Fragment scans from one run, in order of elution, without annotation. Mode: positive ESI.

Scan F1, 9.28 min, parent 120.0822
Ion m/z  int
79.0557  0.066
94.0666  0.077
103.0517  0.096
104.0505  0.118
120.0845  1.000

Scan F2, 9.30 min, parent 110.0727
Ion m/z  int
79.0014  0.567
84.0964  0.087
88.0063  0.614
89.0052  0.473
93.0024  0.205
97.0112  0.409
106.0151  0.291
110.0711  1.000

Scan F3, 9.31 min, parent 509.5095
Ion m/z  int
82.9467  0.027
87.0456  0.039
95.0844  0.033
115.9548  0.027
127.1496  0.028
162.9934  0.032
163.1133  0.030
193.1654  0.037
210.0856  0.027
221.1284  0.032
226.0039  0.029
226.2224  0.120
243.2222  0.036
243.2534  0.048
251.1328  0.031
253.2691  0.183
254.2520  0.875
255.2573  0.138
271.2789  0.280
272.2846  0.052
272.3192  0.034
281.3000  0.223
282.2843  1.000
283.2870  0.224
284.3011  0.031
285.3182  0.040
299.3131  0.515
300.3142  0.033
309.3275  0.044
310.3115  0.111
317.1492  0.039
327.3412  0.033
491.5069  0.029
494.4505  0.029
507.3367  0.039
509.5128  0.500

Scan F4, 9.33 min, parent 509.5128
Ion m/z  int
95.0890  0.041
124.0903  0.042
198.1158  0.035
209.9909  0.045
225.2408  0.079
226.1909  0.097
226.2227  0.245
227.2152  0.051
234.0939  0.047
243.2503  0.196
251.0861  0.042
253.2700  0.331
254.2502  0.890
255.2575  0.278
271.2798  0.766
272.2807  0.105
281.2987  0.318
282.1311  0.064
282.2830  0.919
283.2897  0.190
299.3102  0.745
300.3127  0.059
301.3158  0.066
309.3352  0.203
310.3147  0.388
311.3127  0.041
327.3426  0.312
328.3469  0.070
330.3523  0.038
431.2681  0.041
464.4268  0.050
470.3066  0.037
491.4838  0.051
492.4980  0.037
507.3290  0.133
509.5105  1.000

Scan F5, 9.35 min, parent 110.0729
Ion m/z  int
79.0005  0.165
88.0051  0.593
92.0519  0.053
97.0125  0.086
98.0001  0.091
100.0170  0.074
106.0152  0.089
110.0725  1.000

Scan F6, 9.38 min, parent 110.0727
Ion m/z  int
83.9959  0.077
88.0066  0.283
92.0509  0.094
98.0096  0.109
106.0102  0.091
110.0714  1.000

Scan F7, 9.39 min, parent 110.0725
Ion m/z  int
83.9976  0.124
88.0051  0.593
89.0027  0.111
93.0469  0.097
97.0203  0.115
98.0044  0.137
100.0131  0.367
110.0725  1.000

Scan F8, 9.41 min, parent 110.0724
Ion m/z  int
83.9968  0.400
88.0062  1.000
88.1015  0.227
91.0122  0.480
97.0138  0.800
106.0152  0.507
107.0147  0.320

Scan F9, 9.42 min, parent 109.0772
Ion m/z  int
78.9971  0.066
83.9887  0.034
88.0076  0.200
93.0021  0.042
97.0098  0.110
109.0770  1.000

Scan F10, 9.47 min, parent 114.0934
Ion m/z  int
74.9376  0.147
100.0073  0.104
114.0926  1.000

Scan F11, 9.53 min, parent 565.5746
Ion m/z  int
80.9460  0.013
85.0397  0.014
85.0913  0.017
96.0173  0.017
111.0926  0.012
121.1039  0.015
184.9996  0.014
195.9941  0.015
223.2186  0.014
224.0953  0.015
280.2740  0.016
281.3003  0.262
282.2426  0.023
282.2835  1.000
283.2874  0.238
299.3104  0.303
300.3104  0.052
306.1386  0.013
308.3005  0.015
309.0569  0.021
309.3302  0.180
310.3157  0.975
311.3165  0.144
312.3152  0.029
321.1378  0.013
327.3419  0.301
328.3431  0.082
328.9081  0.013
375.2608  0.014
398.9770  0.014
400.1801  0.020
449.2199  0.014
547.5709  0.018
548.5667  0.034
563.2795  0.020
565.5741  0.635

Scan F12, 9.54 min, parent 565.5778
Ion m/z  int
85.1047  0.016
90.9773  0.010
214.1535  0.010
281.2996  0.384
282.2842  1.000
283.2898  0.116
284.2935  0.043
299.3104  0.496
300.3174  0.080
301.3108  0.010
309.3316  0.296
310.3159  0.953
311.3180  0.132
312.3219  0.030
327.3419  0.526
328.3443  0.126
329.3568  0.018
524.9200  0.010
547.5664  0.052
563.4700  0.011
565.5763  0.882

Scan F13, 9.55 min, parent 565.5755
Ion m/z  int
85.1011  0.011
95.0852  0.013
281.2992  0.270
282.2327  0.010
282.2841  0.896
283.2867  0.206
284.2854  0.020
299.3116  0.505
300.3147  0.166
309.3319  0.284
310.3159  0.938
311.3182  0.200
312.3243  0.045
327.3428  0.448
328.3458  0.091
329.3462  0.019
547.5657  0.035
565.5751  1.000

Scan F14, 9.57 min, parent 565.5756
Ion m/z  int
95.0900  0.011
281.3003  0.383
282.2368  0.019
282.2845  0.979
283.2885  0.158
299.3101  0.557
300.3118  0.111
301.3145  0.015
309.3324  0.313
310.3160  1.000
311.3190  0.177
312.3198  0.013
327.3422  0.563
327.3976  0.011
328.3463  0.133
329.3560  0.019
524.4235  0.013
547.5576  0.024
548.5657  0.021
565.5761  0.970

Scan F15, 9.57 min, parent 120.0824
Ion m/z  int
79.0539  0.128
93.0693  0.072
104.0551  0.125
105.0634  0.079
120.0819  1.000

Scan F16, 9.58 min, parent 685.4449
Ion m/z  int
82.9424  0.007
126.0850  0.006
148.0367  0.006
179.0685  0.006
243.0626  0.005
253.0298  0.005
267.1259  0.007
282.2914  0.009
285.0050  0.008
310.3181  0.019
343.0082  0.006
355.2121  0.007
383.1547  0.007
384.1415  0.006
388.8876  0.006
440.2023  0.005
450.1906  0.005
498.9384  0.006
520.2469  0.006
565.5496  0.009
644.5169  0.007
646.9354  0.006
660.7664  0.008
682.4725  0.008
683.4262  0.007
685.4454  1.000

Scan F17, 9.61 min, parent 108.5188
Ion m/z  int
92.0584  1.000

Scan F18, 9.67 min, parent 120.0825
Ion m/z  int
103.0553  0.149
105.0711  0.181
118.0573  0.046
120.0815  1.000

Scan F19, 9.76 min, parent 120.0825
Ion m/z  int
79.0321  0.084
84.9956  0.048
92.0439  0.040
92.0641  0.051
103.0534  0.167
105.0436  0.042
105.0718  0.154
114.9787  0.042
120.0814  1.000

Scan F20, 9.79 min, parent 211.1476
Ion m/z  int
86.0606  0.135
86.0975  0.112
87.1022  0.077
121.1052  0.089
138.1221  0.062
168.1376  0.093
173.0939  0.046
211.1499  1.000

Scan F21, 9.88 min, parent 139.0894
Ion m/z  int
80.9484  0.211
81.0645  0.333
83.0414  0.211
97.0820  1.000
99.0797  0.386
112.0810  0.895
122.0728  0.333

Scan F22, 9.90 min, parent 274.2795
Ion m/z  int
106.0934  0.131
107.9659  0.090
125.0814  0.116
128.0632  0.086
133.0798  0.075
169.0418  0.056
189.0920  0.120
216.0747  0.045
217.1018  0.060
229.1211  0.090
231.1437  0.067
246.1224  0.075
250.1414  0.097
254.2678  0.090
272.3255  0.075
274.2783  1.000

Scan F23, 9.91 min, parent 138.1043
Ion m/z  int
95.0599  0.052
97.0779  0.039
109.0558  0.060
109.0781  0.070
110.0418  0.055
121.0775  0.060
122.0741  0.060
138.1047  1.000

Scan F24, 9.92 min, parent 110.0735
Ion m/z  int
82.0672  0.037
92.0510  0.042
97.0118  0.142
110.0730  1.000

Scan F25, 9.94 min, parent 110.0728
Ion m/z  int
88.0047  0.128
89.0027  0.059
99.0932  0.040
110.0729  1.000

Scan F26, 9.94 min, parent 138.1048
Ion m/z  int
93.0753  0.064
99.0842  0.062
109.0431  0.046
109.0789  0.064
110.0803  0.039
111.0920  0.053
120.0458  0.051
120.0653  0.078
122.0848  0.041
138.1059  1.000

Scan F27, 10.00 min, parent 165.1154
Ion m/z  int
83.0597  0.162
84.0679  0.056
107.0620  0.084
108.0560  0.073
120.0818  0.220
121.8405  0.035
122.0710  0.080
123.0492  0.052
123.0834  0.115
124.0559  0.028
124.0902  0.197
125.0761  0.159
126.0885  0.042
131.0640  0.037
136.0834  0.080
137.1116  0.044
147.0937  0.070
148.0468  0.063
148.0919  0.391
150.0836  0.056
157.0905  0.054
165.1156  1.000

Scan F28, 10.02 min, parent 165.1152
Ion m/z  int
83.0615  0.237
84.0570  0.038
107.0595  0.052
117.9549  0.020
120.0845  0.087
121.0753  0.022
122.0734  0.039
124.0617  0.037
124.0890  0.134
125.0818  0.085
125.1049  0.026
126.0863  0.017
138.1090  0.017
147.0956  0.109
148.0898  0.304
148.1130  0.038
149.0723  0.033
165.1162  1.000

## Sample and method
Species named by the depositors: Homo sapiens
Instrument: maXis
Study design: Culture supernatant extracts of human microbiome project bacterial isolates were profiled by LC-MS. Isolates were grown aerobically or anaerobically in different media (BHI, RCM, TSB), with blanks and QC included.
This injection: method: C18 reverse phase, positive ESI, maXis Impact HD; setting: anaerobic; strain: Clostridium aldenense WAL-18727; material: culture supernatant; extract: SPE, 100% methanol elution; medium: tryptic soy broth
Title: HMP cultures full set
